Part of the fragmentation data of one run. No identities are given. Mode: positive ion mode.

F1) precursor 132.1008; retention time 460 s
mz_array = [76.0045,86.0945,100.0146,101.0090,107.0154,109.0153,111.0201,111.9698,112.0182,117.9607,120.0228,132.1016]
intensity_array = [114,1000,185,118,128,142,134,126,120,136,112,998]

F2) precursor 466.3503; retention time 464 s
mz_array = [103.0713,113.1340,132.0983,133.0837,133.1078,159.1116,183.1102,183.1344,188.1266,192.1132,193.1290,239.1488,251.2419,261.1879,267.2234,275.2439,276.2738,284.1733,381.3996,382.3575,401.3463,411.3207,446.3680,449.3792,450.3847,451.3268,463.1422,466.3491]
intensity_array = [74,90,74,72,73,80,83,83,95,76,84,240,123,78,73,76,82,76,100,84,95,90,129,140,115,97,102,1000]

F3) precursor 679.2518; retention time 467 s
mz_array = [182.0036,210.0307,227.2336,230.1254,246.1448,257.1939,264.1453,267.1594,271.1959,274.8153,291.1995,309.1894,309.2767,310.2805,337.1055,337.1817,338.1080,353.3078,363.1294,365.1362,365.3449,366.1389,366.2117,367.1442,382.2190,509.3689,663.4268,677.4606]
intensity_array = [26,26,26,27,27,26,26,26,26,26,30,29,96,39,357,26,110,25,26,1000,25,187,27,48,48,26,29,86]

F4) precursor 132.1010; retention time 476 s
mz_array = [86.0960,87.9997,94.8971,120.9698,132.0998]
intensity_array = [322,43,11,79,1000]

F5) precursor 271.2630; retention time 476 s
mz_array = [83.0461,83.0768,85.1038,95.0871,97.1020,101.0632,123.1180,129.0878,132.1099,133.1034,145.1164,149.1306,151.1500,158.0879,161.1316,167.1476,183.1320,184.7982,187.1621,201.1806,219.2154,232.0688,233.2233,235.2390,251.2391,253.1643,255.2089,271.2643]
intensity_array = [54,68,61,116,69,61,60,62,66,55,52,91,60,53,62,58,50,49,60,56,96,63,51,62,55,52,51,1000]

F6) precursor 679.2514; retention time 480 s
mz_array = [108.0234,109.1004,117.0888,135.1174,157.1194,171.1173,232.1805,234.1534,239.0855,283.2692,299.1980,319.2242,337.1050,338.1078,346.1912,365.1354,365.2234,365.3386,366.1384,367.1460,368.7534,381.2868,408.2423,444.2214,676.4402,677.4302,677.4758,677.4877]
intensity_array = [58,53,64,61,57,53,50,52,50,57,53,50,761,161,52,1000,69,74,358,58,70,57,62,51,81,88,84,81]

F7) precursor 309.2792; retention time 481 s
mz_array = [83.0837,85.0615,97.0686,97.0993,101.0630,111.1198,123.0823,123.1154,125.1274,129.0911,137.0654,139.1117,149.1293,155.1066,175.1463,179.1403,194.1608,195.2176,201.1219,210.2037,211.1298,225.2186,249.2327,259.8725,271.2613,273.2613,289.1848,291.2677]
intensity_array = [371,406,406,949,446,349,537,640,606,411,406,343,423,343,583,468,354,366,349,417,360,349,371,434,417,1000,394,914]

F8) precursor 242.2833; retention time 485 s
mz_array = [113.0218,176.0618,179.0283,187.1236,227.1256,242.2867]
intensity_array = [19,152,174,130,180,1000]

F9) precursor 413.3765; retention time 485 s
mz_array = [76.9694,97.1022,99.1199,107.0832,111.1195,123.0800,125.0555,140.0415,141.0885,150.0617,151.1032,159.1120,163.1496,171.1120,173.1312,175.1131,201.1695,213.1650,237.2221,249.2606,275.2769,297.2069,355.2180,369.3557,394.3453,395.3596,411.3181,413.3795]
intensity_array = [196,173,181,163,191,344,171,189,364,176,171,173,258,289,377,199,168,173,279,163,377,163,269,163,165,744,370,1000]

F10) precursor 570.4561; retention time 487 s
mz_array = [89.0526,95.0879,97.9340,99.0785,117.0864,157.1216,163.1130,177.1104,179.1426,189.1329,195.1478,206.1374,213.1519,225.1048,233.1761,234.1805,235.1592,261.7067,262.2165,297.2718,397.3476,475.2880,553.4338,561.4167,564.4092,568.4180,568.4763,570.4526]
intensity_array = [194,202,199,632,254,655,181,378,199,187,187,202,179,194,246,176,192,179,174,207,189,179,567,197,187,288,549,1000]

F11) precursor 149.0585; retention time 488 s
mz_array = [98.9577,105.0320,149.0591]
intensity_array = [85,110,1000]

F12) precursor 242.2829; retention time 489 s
mz_array = [105.0345,113.0746,159.1264,160.0581,168.1115,180.1151,181.1918,194.0221,200.0911,202.0670,205.1218,207.1424,219.2767,242.2865]
intensity_array = [202,125,150,214,187,190,202,174,144,171,235,156,70,1000]

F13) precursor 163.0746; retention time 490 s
mz_array = [105.0308,110.0033,163.0746]
intensity_array = [756,618,1000]

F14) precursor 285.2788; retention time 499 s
mz_array = [83.0829,85.1001,89.0590,97.0619,97.0999,99.1181,103.0757,109.0976,111.0819,111.1112,112.0877,113.1361,125.0974,125.1352,131.1055,139.1100,141.1614,149.1210,163.1440,177.1690,181.1547,239.1534,243.2868,244.2370,249.1041,253.1583,265.2581,285.2799]
intensity_array = [59,80,88,71,58,58,121,74,52,48,50,56,59,48,53,61,49,50,60,53,72,48,53,52,57,52,63,1000]

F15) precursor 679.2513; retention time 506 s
mz_array = [101.0575,133.0845,177.1087,179.1429,184.8899,229.2045,236.1600,276.2475,337.1052,338.1098,341.2200,365.0873,365.1362,366.1398,367.1435,417.3748,507.2738,533.3524,573.3759,675.4349,675.4871,675.9962,676.0532,676.4327,676.4778,677.0012,677.3926,677.4632]
intensity_array = [46,25,35,30,36,27,28,35,682,174,26,30,1000,159,62,42,30,26,27,31,35,35,37,46,28,26,38,67]

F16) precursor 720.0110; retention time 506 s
mz_array = [87.0420,89.0578,115.0754,117.0901,133.0842,144.0693,175.1097,175.1340,177.1130,210.1183,214.1415,282.2065,287.1889,292.2303,337.1027,347.2241,406.2609,407.1990,417.3714,447.2921,545.8735,648.9257,703.5516,710.9997,716.4536,718.4304,718.5040,720.0099]
intensity_array = [639,298,328,369,1000,187,270,240,288,227,217,207,205,189,250,225,194,207,359,207,194,278,205,268,215,255,260,965]

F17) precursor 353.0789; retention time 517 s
mz_array = [101.0611,101.1011,107.0855,115.1090,151.0938,152.0973,160.0434,163.1134,208.9147,211.1300,230.1468,239.1535,263.7968,285.2737,307.2495,333.3060,334.3120,335.2649,335.2997,351.1319,351.1766,351.2136,351.2660,353.0767]
intensity_array = [161,261,281,276,598,236,85,322,307,261,201,90,126,276,261,312,307,191,151,322,432,1000,211,568]

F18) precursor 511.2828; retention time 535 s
mz_array = [92.8652,99.0448,101.0572,109.0632,113.0566,121.1056,133.0978,133.1263,135.0807,142.9380,147.1240,155.0757,160.9490,163.1490,176.1492,193.1233,195.1365,197.1138,211.1338,252.2737,281.2958,365.1354,366.1667,437.2322,485.3441,495.4023,509.3582,511.2771]
intensity_array = [34,34,33,36,38,41,63,38,29,1000,35,29,43,34,38,44,70,31,234,36,39,54,32,32,34,31,37,160]

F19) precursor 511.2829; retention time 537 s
mz_array = [89.0585,96.0861,101.0253,101.0607,107.0835,109.0653,111.0779,119.0863,142.9374,144.9326,147.1133,175.0956,175.1141,189.1691,193.1223,195.1474,211.1325,212.1359,220.1437,251.2046,288.1620,311.1647,365.1312,425.3683,495.3937,509.3992,509.4330,511.2823]
intensity_array = [50,42,71,60,100,49,120,45,1000,140,43,65,45,45,152,69,285,129,60,55,53,55,69,51,48,97,74,348]

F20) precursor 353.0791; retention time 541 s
mz_array = [109.9765,115.1282,117.0881,123.1178,135.0784,151.0890,167.1109,189.0542,192.1526,195.0901,221.1534,227.2041,289.1311,292.1268,294.9194,313.1953,315.1995,334.3031,351.1135,351.1759,351.2151,351.2775]
intensity_array = [232,232,351,344,265,318,245,311,397,324,450,311,318,152,305,305,384,404,404,901,1000,205]

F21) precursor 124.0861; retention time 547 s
mz_array = [87.9345,95.0909,110.0639,110.9835,117.9133,119.8683,122.0700,124.0859]
intensity_array = [7,21,7,20,28,34,27,1000]

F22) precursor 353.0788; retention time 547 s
mz_array = [86.0084,99.0390,103.0754,151.1035,152.0948,153.0843,171.1175,175.0323,191.1013,195.1343,201.8697,203.1228,219.9635,239.1564,282.1097,283.1557,291.1150,309.1723,317.2352,333.2006,334.2101,334.2973,344.2599,348.7037,351.1143,351.2159,353.0793]
intensity_array = [164,194,233,517,241,289,276,177,121,246,233,254,211,194,52,155,159,246,159,216,177,216,211,172,194,1000,332]

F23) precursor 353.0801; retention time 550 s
mz_array = [109.0966,156.9979,174.0113,184.2154,209.1164,209.1825,213.1166,213.1863,218.8717,241.0978,248.9417,253.8743,307.7418,317.1937,319.1900,319.8936,323.1228,325.1806,332.3060,333.2088,334.3019,335.2403,335.3313,349.7634,351.1166,351.1810,351.2140,353.0788]
intensity_array = [210,281,150,240,311,214,198,131,139,187,161,109,146,259,172,161,285,187,172,183,124,124,131,109,157,146,704,1000]

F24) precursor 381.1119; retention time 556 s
mz_array = [113.0559,165.0205,173.0237,180.0915,184.0127,195.1234,199.1507,203.1286,204.1328,221.0972,227.1471,253.1332,259.0851,338.1064,338.9659,347.2096,348.3439,350.3614,363.3043,364.3166,365.2848,367.3544,378.4631,379.0318,379.1634,379.2024,379.2490,381.1095]
intensity_array = [155,134,164,113,167,200,191,116,99,170,155,119,102,152,78,57,200,137,125,122,104,93,75,122,146,173,102,1000]

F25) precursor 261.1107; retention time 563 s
mz_array = [98.0582,99.9093,123.9351,138.9711,140.0840,168.1066,174.0500,201.1049,207.1427,225.1082,227.1588,246.1106,259.1552]
intensity_array = [976,381,619,750,798,595,571,500,1000,524,690,655,690]

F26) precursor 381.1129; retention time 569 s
mz_array = [79.8831,87.0411,98.9838,168.8063,169.0620,176.0619,180.1105,189.1092,197.1281,203.1289,211.1362,216.9203,231.1616,233.1819,242.9190,254.0516,255.2049,260.9382,307.1909,312.0457,314.0927,315.0729,323.1583,323.3263,339.1092,363.3083,379.1439,379.1912]
intensity_array = [648,973,757,986,852,946,473,838,581,676,622,459,770,932,730,703,973,757,797,514,581,514,635,662,568,1000,527,568]

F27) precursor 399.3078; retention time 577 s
mz_array = [90.9746,132.9886,147.1179,158.9663,163.0854,165.8667,187.9078,209.1158,227.1709,233.9195,254.9484,255.1166,261.0692,271.0815,284.1098,327.1973,329.1779,337.1082,338.1024,340.1451,357.1844,365.2275,374.9288,381.3687,397.2868,397.3478,397.4348,399.3083]
intensity_array = [97,78,76,69,94,106,73,127,49,47,122,40,90,97,71,90,101,92,90,62,47,102,69,89,102,90,33,1000]

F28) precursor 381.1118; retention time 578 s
mz_array = [82.9390,89.0583,107.0668,133.0985,135.1151,163.0674,179.0975,195.1241,206.1195,217.1245,242.9212,265.1314,294.2193,307.1758,311.0867,333.1892,335.2752,337.2399,347.2459,362.1564,363.3114,364.3136,365.2171,379.1622,379.1707,379.1826,379.2198,379.2787]
intensity_array = [500,745,657,510,382,520,382,1000,431,618,627,461,471,490,392,451,382,549,422,422,666,500,422,412,373,451,637,451]

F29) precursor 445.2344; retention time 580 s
mz_array = [80.9463,82.9879,90.9745,99.1120,132.1017,132.1256,173.0678,175.9168,179.0673,190.0966,222.0110,231.0338,233.0566,242.9429,305.2453,315.0974,316.8915,318.9756,333.1102,354.2335,371.2961,388.8972,389.1616,399.2204,443.2875,443.3328,443.3728,445.2341]
intensity_array = [75,87,90,90,230,71,90,81,159,62,65,78,81,80,68,150,84,102,68,75,63,69,127,81,75,523,77,1000]

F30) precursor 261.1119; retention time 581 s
mz_array = [80.9471,90.9764,105.0912,107.9635,175.0927,178.0988,191.1287,202.1182,203.1029,204.1212,204.8517,207.1312,208.1395,209.1559,213.2668,214.1153,218.9857,219.0592,222.7701,224.1310,225.9710,233.7340,243.1167,244.1250,247.1376,255.1388,259.1456]
intensity_array = [575,575,781,452,602,589,575,575,616,753,658,205,616,561,507,575,178,561,82,1000,520,548,973,520,548,507,589]

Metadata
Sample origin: Homo sapiens
Acquired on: maXis
Preparation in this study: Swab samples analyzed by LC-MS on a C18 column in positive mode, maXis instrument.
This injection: method: C18 column, positive mode, maXis; material: skin swab, head
Study: Surferbiome London
